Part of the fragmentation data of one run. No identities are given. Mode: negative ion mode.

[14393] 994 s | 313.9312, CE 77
61.989, 999; 80.194, 82; 91.512, 82; 91.550, 90; 92.724, 74; 145.383, 79

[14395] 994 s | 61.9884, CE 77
45.994, 64; 61.988, 999

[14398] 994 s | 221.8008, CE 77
123.902, 999; 132.868, 21; 221.801, 130

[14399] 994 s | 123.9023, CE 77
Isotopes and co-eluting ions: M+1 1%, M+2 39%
40.972, 12; 41.015, 14; 54.034, 10; 82.041, 20; 94.030, 14; 112.092, 11; 123.902, 999

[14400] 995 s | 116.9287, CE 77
64.000, 9; 71.050, 11; 73.030, 14; 94.967, 8; 99.926, 399; 116.929, 999

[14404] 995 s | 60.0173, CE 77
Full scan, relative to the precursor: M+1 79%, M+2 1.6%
59.986, 7; 60.017, 999

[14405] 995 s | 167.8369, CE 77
72.435, 21; 132.868, 999; 167.837, 113

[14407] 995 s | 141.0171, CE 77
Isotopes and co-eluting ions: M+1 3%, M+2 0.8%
59.014, 999

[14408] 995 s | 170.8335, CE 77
46.901, 114; 170.833, 999

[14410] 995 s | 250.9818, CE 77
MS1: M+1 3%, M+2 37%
70.759, 577; 150.879, 605; 196.994, 999

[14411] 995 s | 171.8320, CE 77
83.025, 288; 103.957, 71; 108.998, 61; 134.866, 936; 136.863, 999; 171.832, 219

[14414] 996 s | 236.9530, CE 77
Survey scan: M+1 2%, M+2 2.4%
52.921, 22; 76.970, 27; 95.992, 21; 99.926, 390; 100.934, 54; 114.937, 133; 116.929, 999; 162.917, 55; 177.904, 29; 192.043, 22

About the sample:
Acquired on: Thermo Orbitrap Exploris 240
Run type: blank
Sample: material: Bacterial cells
Data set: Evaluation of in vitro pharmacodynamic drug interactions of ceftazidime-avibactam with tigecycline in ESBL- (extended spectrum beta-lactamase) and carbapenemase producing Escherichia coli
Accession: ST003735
